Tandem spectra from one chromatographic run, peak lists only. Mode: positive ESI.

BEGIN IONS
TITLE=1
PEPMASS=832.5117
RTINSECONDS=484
89.060 4
133.087 9
177.111 6
311.254 4
311.295 59
312.301 12
313.302 3
375.203 3
463.252 3
766.463 3
829.503 5
829.998 11
830.501 5
832.508 100
END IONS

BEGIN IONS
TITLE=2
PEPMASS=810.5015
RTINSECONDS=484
89.060 4
133.087 19
175.096 2
311.296 60
312.302 15
331.175 2
525.296 5
722.944 3
806.530 3
807.488 5
807.984 8
808.487 6
808.996 3
810.493 100
END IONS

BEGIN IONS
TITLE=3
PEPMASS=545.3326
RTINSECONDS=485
283.265 21
284.262 4
311.300 3
542.329 3
545.331 100
END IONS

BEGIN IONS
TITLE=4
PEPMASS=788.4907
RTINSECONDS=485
89.062 8
133.087 14
177.112 7
287.151 3
311.296 63
312.298 15
375.205 3
481.278 3
722.944 3
785.478 7
785.984 5
786.478 3
786.987 3
788.485 100
END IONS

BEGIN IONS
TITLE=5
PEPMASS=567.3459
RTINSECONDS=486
283.265 27
284.273 4
311.297 9
312.299 3
567.345 100
END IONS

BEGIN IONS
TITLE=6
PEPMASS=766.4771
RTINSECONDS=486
89.059 3
133.085 9
137.063 2
177.113 4
287.150 3
311.295 48
312.299 15
375.199 3
437.238 3
481.250 3
763.453 5
763.960 6
764.471 3
766.470 100
END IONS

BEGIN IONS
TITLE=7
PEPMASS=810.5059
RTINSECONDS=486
89.060 5
133.087 10
177.114 5
311.296 57
312.299 15
313.307 2
375.204 2
788.497 2
806.535 2
807.491 8
807.993 5
808.525 2
808.985 2
810.496 100
END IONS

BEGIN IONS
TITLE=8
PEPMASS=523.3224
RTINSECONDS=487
283.267 38
284.269 5
521.315 3
523.326 100
END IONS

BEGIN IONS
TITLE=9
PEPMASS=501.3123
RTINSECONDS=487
283.268 33
284.267 7
501.312 100
END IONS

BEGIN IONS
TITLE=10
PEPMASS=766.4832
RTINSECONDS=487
89.060 4
133.088 12
177.116 5
199.100 2
311.235 3
311.299 71
312.302 19
313.299 3
331.179 4
349.191 2
763.469 7
763.976 9
764.475 4
766.477 100
END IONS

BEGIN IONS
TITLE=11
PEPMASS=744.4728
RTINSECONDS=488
89.060 4
133.088 9
155.072 3
177.112 6
311.299 72
312.303 18
313.303 3
437.244 2
481.271 2
741.452 9
741.957 9
742.457 5
742.962 3
744.463 100
END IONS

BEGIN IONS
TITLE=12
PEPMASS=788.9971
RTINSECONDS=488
89.060 7
133.088 12
177.114 4
311.298 74
312.304 18
700.933 2
722.455 2
766.472 3
766.980 4
785.479 8
785.987 6
786.476 4
787.475 4
788.992 100
END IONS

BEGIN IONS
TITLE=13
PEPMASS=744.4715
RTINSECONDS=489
81.071 2
133.088 10
177.115 2
261.137 3
309.285 3
311.300 55
312.303 13
313.309 4
375.210 3
393.209 2
741.450 9
741.957 7
742.454 3
744.466 100
END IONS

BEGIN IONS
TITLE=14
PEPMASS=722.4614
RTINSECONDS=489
89.061 5
133.089 9
134.091 2
177.113 2
243.127 2
287.154 2
309.284 3
311.300 59
312.302 10
313.304 2
375.201 3
719.446 6
719.944 7
722.452 100
END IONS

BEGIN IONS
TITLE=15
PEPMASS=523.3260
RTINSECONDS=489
133.090 15
166.092 11
283.270 100
284.274 25
311.300 15
523.325 70
END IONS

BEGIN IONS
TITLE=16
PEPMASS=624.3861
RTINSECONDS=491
476.001 2
477.996 4
540.012 10
558.023 4
622.037 100
624.384 4
END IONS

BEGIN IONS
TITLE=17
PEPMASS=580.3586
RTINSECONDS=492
142.128 1
309.283 19
310.285 8
311.285 2
419.226 1
577.352 3
577.684 3
578.020 2
580.359 100
END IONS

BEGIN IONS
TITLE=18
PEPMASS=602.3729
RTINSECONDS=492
89.060 2
144.080 2
309.283 21
310.287 5
311.299 3
312.307 2
599.365 4
602.372 100
END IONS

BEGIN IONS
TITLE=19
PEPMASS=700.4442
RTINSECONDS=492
89.062 4
133.088 9
137.061 3
177.115 4
243.128 3
287.155 3
311.298 67
312.302 17
313.303 3
331.181 3
697.421 8
697.933 5
698.421 3
700.438 100
END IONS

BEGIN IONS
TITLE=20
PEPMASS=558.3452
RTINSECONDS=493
133.088 2
309.283 20
310.286 4
311.288 2
435.224 1
555.833 4
558.344 100
END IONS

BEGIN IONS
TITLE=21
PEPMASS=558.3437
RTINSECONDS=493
309.283 30
310.286 8
311.299 2
558.342 100
END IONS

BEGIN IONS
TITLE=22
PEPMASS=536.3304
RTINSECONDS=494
309.282 28
310.288 9
533.318 3
536.330 100
END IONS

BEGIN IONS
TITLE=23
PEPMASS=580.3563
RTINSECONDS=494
121.103 3
133.087 4
309.284 34
310.288 9
311.297 3
519.252 3
577.358 4
578.349 3
580.358 100
END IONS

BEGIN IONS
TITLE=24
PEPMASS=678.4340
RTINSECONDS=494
89.063 11
133.089 17
177.117 5
311.299 100
312.303 28
675.417 6
675.480 4
675.910 8
676.408 5
END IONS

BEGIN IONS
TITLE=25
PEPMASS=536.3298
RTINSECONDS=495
133.089 5
309.246 5
309.282 35
310.285 10
536.327 100
END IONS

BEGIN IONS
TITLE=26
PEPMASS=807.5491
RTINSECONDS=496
89.064 1
283.267 2
284.269 2
311.298 4
722.441 2
722.507 1
722.959 2
744.454 1
803.528 1
804.527 3
805.531 4
807.551 100
END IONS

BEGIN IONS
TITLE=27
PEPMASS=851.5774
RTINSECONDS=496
133.089 2
283.264 4
284.266 3
309.277 3
310.286 2
766.459 2
847.544 3
848.551 3
849.560 4
851.577 100
END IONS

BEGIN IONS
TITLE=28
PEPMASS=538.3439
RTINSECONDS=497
89.062 3
144.080 4
309.283 32
310.268 5
497.291 5
498.294 3
535.333 7
535.839 4
536.335 35
536.831 20
538.343 100
END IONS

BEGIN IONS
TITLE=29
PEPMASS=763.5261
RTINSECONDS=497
283.264 2
284.266 3
285.272 1
311.297 6
678.422 1
678.932 1
700.443 1
700.939 2
760.124 1
760.486 4
760.798 1
761.122 2
761.505 6
763.525 100
END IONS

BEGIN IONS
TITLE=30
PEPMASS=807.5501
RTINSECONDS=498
283.271 3
284.270 3
309.284 2
311.298 5
722.447 2
804.529 6
805.541 4
807.550 100
END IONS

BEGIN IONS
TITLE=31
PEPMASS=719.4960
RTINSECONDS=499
199.137 1
284.261 1
309.288 2
311.293 8
312.297 2
577.520 2
634.391 1
716.088 1
716.433 2
716.767 2
717.481 8
719.498 100
END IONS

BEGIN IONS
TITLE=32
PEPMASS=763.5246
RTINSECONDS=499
309.281 4
311.297 4
312.300 2
678.421 2
760.497 3
760.795 2
761.458 2
761.509 7
763.521 100
END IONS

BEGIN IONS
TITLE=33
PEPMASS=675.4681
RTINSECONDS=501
284.267 2
285.264 2
309.282 2
311.296 4
672.066 3
672.401 4
673.371 2
673.452 15
675.467 100
END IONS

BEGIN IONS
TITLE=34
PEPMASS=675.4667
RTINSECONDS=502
199.136 3
309.285 3
311.296 3
672.392 4
673.442 21
675.467 100
END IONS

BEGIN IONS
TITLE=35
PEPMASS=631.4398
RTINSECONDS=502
311.294 4
331.216 7
629.426 23
631.440 100
END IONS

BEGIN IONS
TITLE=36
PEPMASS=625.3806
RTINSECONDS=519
393.972 2
415.974 2
455.989 2
475.993 3
477.991 4
540.006 11
541.011 2
558.018 4
622.029 100
623.031 27
END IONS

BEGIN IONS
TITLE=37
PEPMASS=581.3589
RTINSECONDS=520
311.296 28
312.300 11
579.355 8
581.358 100
END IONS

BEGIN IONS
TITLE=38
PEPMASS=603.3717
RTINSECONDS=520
311.298 24
601.437 10
603.373 100
END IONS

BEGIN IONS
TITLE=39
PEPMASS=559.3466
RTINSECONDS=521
311.296 31
312.299 7
557.410 9
559.346 100
END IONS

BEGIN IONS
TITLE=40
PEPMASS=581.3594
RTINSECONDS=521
311.295 21
312.298 7
578.346 5
579.349 6
581.360 100
END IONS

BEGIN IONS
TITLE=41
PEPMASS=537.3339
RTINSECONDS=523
282.279 4
311.295 32
312.298 14
535.322 5
537.332 100
END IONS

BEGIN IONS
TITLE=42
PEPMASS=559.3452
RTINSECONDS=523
311.294 22
312.305 9
557.402 19
559.345 100
END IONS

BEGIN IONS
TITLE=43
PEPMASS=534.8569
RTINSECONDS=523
282.285 19
311.295 100
312.302 15
END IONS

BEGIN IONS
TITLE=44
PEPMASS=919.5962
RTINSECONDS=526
311.291 3
312.299 4
919.597 100
END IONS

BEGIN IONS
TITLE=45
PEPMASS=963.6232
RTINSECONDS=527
133.085 4
311.298 19
312.294 5
963.622 100
END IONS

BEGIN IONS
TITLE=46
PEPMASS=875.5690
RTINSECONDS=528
309.280 2
311.299 2
312.301 1
875.569 100
END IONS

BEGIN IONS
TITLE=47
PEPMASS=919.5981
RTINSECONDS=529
89.060 4
311.298 32
312.298 8
901.640 4
919.593 100
END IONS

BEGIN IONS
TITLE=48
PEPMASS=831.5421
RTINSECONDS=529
311.289 2
831.545 100
END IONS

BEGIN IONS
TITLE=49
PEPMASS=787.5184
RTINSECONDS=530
311.293 2
312.301 1
787.518 100
END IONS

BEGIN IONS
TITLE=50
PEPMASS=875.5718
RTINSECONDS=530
133.086 10
177.115 3
311.295 59
312.300 11
857.621 3
875.573 100
END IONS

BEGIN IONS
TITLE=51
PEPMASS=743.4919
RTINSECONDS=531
742.544 1
743.491 100
END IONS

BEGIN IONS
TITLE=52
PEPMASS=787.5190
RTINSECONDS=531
184.073 2
787.517 100
END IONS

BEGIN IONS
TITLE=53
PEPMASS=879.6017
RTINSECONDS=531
309.280 1
311.300 2
312.300 2
313.301 1
875.564 2
876.565 5
877.580 1
879.603 100
END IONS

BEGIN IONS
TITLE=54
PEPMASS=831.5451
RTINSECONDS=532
133.087 6
311.295 83
312.300 24
813.585 4
829.039 4
829.474 4
831.543 100
END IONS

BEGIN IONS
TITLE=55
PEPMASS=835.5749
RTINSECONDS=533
311.296 3
312.302 4
313.302 1
831.542 1
832.538 3
833.565 2
835.575 100
END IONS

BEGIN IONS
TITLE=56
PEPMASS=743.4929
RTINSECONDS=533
311.293 7
743.491 100
END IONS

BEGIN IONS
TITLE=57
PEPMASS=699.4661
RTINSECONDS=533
699.467 100
END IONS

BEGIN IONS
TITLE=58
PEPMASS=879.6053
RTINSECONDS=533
311.298 3
312.294 3
875.574 3
876.565 8
876.651 3
877.577 4
879.602 100
END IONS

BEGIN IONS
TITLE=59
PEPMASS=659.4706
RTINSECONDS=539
136.064 4
312.295 2
656.444 2
657.448 1
659.471 100
END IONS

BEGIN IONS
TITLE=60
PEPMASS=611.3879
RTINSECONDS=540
311.295 100
312.294 18
588.380 9
588.887 9
609.345 11
611.396 69
END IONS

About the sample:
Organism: Leptospira
MS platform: maXis
Strain: Paris
Method: C18 LC-MS/MS positive mode, maXis
Medium: minimal medium
Dataset: Leptospira-media-test
MassIVE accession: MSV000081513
